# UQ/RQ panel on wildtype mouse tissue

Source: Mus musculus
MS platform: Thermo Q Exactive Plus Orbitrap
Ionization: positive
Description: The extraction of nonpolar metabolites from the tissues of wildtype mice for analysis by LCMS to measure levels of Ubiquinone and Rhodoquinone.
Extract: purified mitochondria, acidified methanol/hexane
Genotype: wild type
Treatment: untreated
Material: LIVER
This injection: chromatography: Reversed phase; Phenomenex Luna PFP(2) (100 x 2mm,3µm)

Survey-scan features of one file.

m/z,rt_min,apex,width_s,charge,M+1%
979.371,9.72,1.3e5,4,-,-
871.409,9.72,1.1e5,1,-,-
921.364,9.72,2.3e5,2,-,-
961.347,9.72,2.1e5,2,-,-
855.478,9.72,1.3e5,1,-,-
890.413,9.72,1.3e5,2,-,-
924.396,9.72,1.2e5,2,-,-
923.400,9.72,1.1e5,2,-,-
796.016,9.72,1.1e5,2,-,-
803.146,9.72,1.0e5,3,-,-
952.335,9.72,9.3e4,1,-,-
996.378,9.72,9.2e4,2,-,-
886.902,9.72,9.0e4,1,-,-
969.369,9.72,2.8e5,2,-,-
883.425,9.72,1.6e5,2,-,-
918.917,9.72,1.1e5,1,-,-
890.887,9.72,1.0e5,2,-,-
933.408,9.72,9.2e4,2,-,-
970.369,9.73,9.3e5,2,1,58
895.407,9.73,2.8e5,2,2,119
930.406,9.73,1.5e5,1,-,-
889.426,9.73,1.3e5,3,-,-
956.352,9.73,1.3e5,2,-,-
918.418,9.73,1.1e5,2,2,88
947.366,9.73,9.1e4,1,1,80
910.904,9.73,8.9e4,1,-,-
960.338,9.73,2.9e5,3,-,-
809.433,9.73,2.0e5,3,-,-
896.898,9.73,1.7e5,2,2,97
967.364,9.73,1.5e5,2,-,-
957.351,9.73,1.3e5,2,1,81
900.911,9.73,1.3e5,2,-,-
894.408,9.73,1.1e5,1,-,-
969.872,9.73,1.1e5,2,1,91
993.021,9.73,1.0e5,1,-,-
821.941,9.73,1.7e6,3,1,29
935.426,9.73,1.8e5,2,1,74
962.331,9.73,1.7e5,2,-,-
922.359,9.73,1.6e5,4,-,-
919.399,9.73,1.4e5,2,-,-
909.918,9.73,1.4e5,2,-,-
947.379,9.73,1.0e5,2,-,-
934.403,9.73,9.8e4,1,-,-
956.889,9.73,9.1e4,1,1,76
810.469,9.73,8.9e4,1,-,-
804.475,9.73,4.1e5,2,-,-
972.366,9.73,2.2e5,2,1,51
780.472,9.73,2.0e5,1,-,-
879.430,9.73,1.6e5,1,-,-
936.423,9.73,1.4e5,1,1,68
909.402,9.73,1.3e5,2,-,-
908.401,9.73,1.2e5,1,-,-
965.368,9.73,1.0e5,2,-,-
781.988,9.73,1.0e5,3,-,-
821.441,9.73,5.8e6,3,1,63
834.448,9.73,3.9e5,3,2,87
905.439,9.73,1.9e5,2,-,-
890.389,9.73,1.4e5,2,-,-
966.370,9.73,1.3e5,2,-,-
891.916,9.73,1.3e5,1,-,-
842.954,9.73,1.2e5,2,-,-
826.919,9.73,1.2e5,3,-,-
950.321,9.73,1.1e5,1,-,-
930.924,9.73,1.0e5,2,2,92
904.921,9.73,1.0e5,1,-,-
873.448,9.73,9.2e4,2,2,74
820.940,9.74,8.6e5,3,-,-
788.512,9.74,4.2e5,2,-,-
764.748,9.74,3.2e5,5,1,44
775.504,9.74,3.2e5,2,2,110
752.525,9.74,2.9e5,7,1,50
878.938,9.74,2.0e5,2,2,77
802.806,9.74,1.6e5,2,-,-
968.361,9.74,1.5e5,2,-,-
920.373,9.74,1.4e5,3,-,-
907.431,9.74,1.2e5,2,-,-
877.948,9.74,1.2e5,1,-,-
932.421,9.74,1.1e5,2,2,81
836.944,9.74,1.1e5,2,-,-
813.985,9.74,1.0e5,2,-,-
797.443,9.74,1.0e5,1,1,62
920.921,9.74,9.9e4,3,1,79
867.445,9.74,4.6e5,4,1,59
794.991,9.74,3.1e5,3,-,-
780.979,9.74,3.0e5,3,-,-
841.434,9.74,2.9e5,3,-,-
812.471,9.74,2.6e5,1,-,-
803.987,9.74,2.4e5,1,-,-
833.948,9.74,2.2e5,2,-,-
894.904,9.74,1.7e5,2,-,-
823.946,9.74,1.6e5,2,-,-
893.459,9.74,1.5e5,3,-,-
880.458,9.74,1.2e5,1,-,-
851.934,9.74,1.2e5,1,-,-
865.957,9.74,1.2e5,3,1,88
908.909,9.74,1.1e5,2,-,-
949.343,9.74,9.5e4,1,-,-
912.434,9.74,9.5e4,2,2,79
993.003,9.74,9.3e4,1,-,-
623.502,9.74,4.1e6,8,1,47
